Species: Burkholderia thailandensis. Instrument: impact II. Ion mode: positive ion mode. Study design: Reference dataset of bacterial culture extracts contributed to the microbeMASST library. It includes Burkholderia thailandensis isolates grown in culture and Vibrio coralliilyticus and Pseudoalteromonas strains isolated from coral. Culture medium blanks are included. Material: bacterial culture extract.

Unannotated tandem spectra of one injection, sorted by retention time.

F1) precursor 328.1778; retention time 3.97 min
MZ 70.065, relInt 123 / MZ 82.052, relInt 124 / MZ 116.071, relInt 70 / MZ 121.039, relInt 49
MZ 128.108, relInt 90 / MZ 132.082, relInt 60 / MZ 136.063, relInt 46 / MZ 168.055, relInt 51
MZ 195.113, relInt 46 / MZ 208.145, relInt 63 / MZ 213.124, relInt 85 / MZ 218.129, relInt 91
MZ 248.141, relInt 135 / MZ 300.183, relInt 119 / MZ 326.207, relInt 70 / MZ 328.177, relInt 999

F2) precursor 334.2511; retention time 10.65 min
MZ 212.237, relInt 34 / MZ 238.253, relInt 48 / MZ 250.254, relInt 67 / MZ 280.263, relInt 30
MZ 316.239, relInt 45 / MZ 318.059, relInt 32 / MZ 334.251, relInt 999

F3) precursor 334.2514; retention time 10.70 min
MZ 212.238, relInt 47 / MZ 238.252, relInt 43 / MZ 250.253, relInt 49 / MZ 319.064, relInt 45
MZ 334.251, relInt 999

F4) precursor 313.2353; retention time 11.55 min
MZ 97.063, relInt 22 / MZ 125.059, relInt 125 / MZ 223.168, relInt 45 / MZ 313.235, relInt 999

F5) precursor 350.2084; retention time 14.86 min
MZ 112.029, relInt 201 / MZ 131.002, relInt 258 / MZ 350.210, relInt 999

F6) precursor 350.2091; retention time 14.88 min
MZ 131.002, relInt 212 / MZ 350.210, relInt 999

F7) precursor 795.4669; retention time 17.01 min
MZ 300.196, relInt 999 / MZ 301.200, relInt 176 / MZ 312.196, relInt 21 / MZ 795.468, relInt 241

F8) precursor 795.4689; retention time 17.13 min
MZ 300.196, relInt 999 / MZ 301.200, relInt 209 / MZ 302.202, relInt 15 / MZ 795.468, relInt 210

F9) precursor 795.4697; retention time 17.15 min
MZ 300.196, relInt 999 / MZ 301.200, relInt 189 / MZ 795.469, relInt 241

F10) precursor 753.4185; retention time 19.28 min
MZ 120.967, relInt 42 / MZ 164.010, relInt 33 / MZ 753.420, relInt 999

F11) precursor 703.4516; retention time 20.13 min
MZ 137.069, relInt 24 / MZ 563.501, relInt 33 / MZ 703.454, relInt 999

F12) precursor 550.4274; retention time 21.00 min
MZ 268.170, relInt 40 / MZ 300.197, relInt 999 / MZ 301.200, relInt 196 / MZ 550.425, relInt 241

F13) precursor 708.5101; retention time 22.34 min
MZ 439.204, relInt 239 / MZ 440.206, relInt 62 / MZ 495.266, relInt 897 / MZ 496.270, relInt 256
MZ 551.330, relInt 431 / MZ 552.332, relInt 146 / MZ 607.392, relInt 120 / MZ 663.452, relInt 656
MZ 664.456, relInt 231 / MZ 665.462, relInt 54 / MZ 706.145, relInt 40 / MZ 708.510, relInt 999

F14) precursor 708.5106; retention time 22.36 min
MZ 439.203, relInt 287 / MZ 440.207, relInt 69 / MZ 495.266, relInt 905 / MZ 496.270, relInt 302
MZ 497.272, relInt 49 / MZ 551.328, relInt 485 / MZ 552.332, relInt 165 / MZ 607.391, relInt 152
MZ 608.398, relInt 82 / MZ 663.454, relInt 626 / MZ 664.457, relInt 285 / MZ 665.461, relInt 57
MZ 708.512, relInt 999

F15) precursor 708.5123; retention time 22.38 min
MZ 439.205, relInt 210 / MZ 495.266, relInt 967 / MZ 496.268, relInt 282 / MZ 551.329, relInt 526
MZ 552.332, relInt 179 / MZ 607.390, relInt 138 / MZ 608.397, relInt 84 / MZ 663.453, relInt 700
MZ 664.455, relInt 240 / MZ 665.453, relInt 52 / MZ 706.481, relInt 51 / MZ 708.510, relInt 999
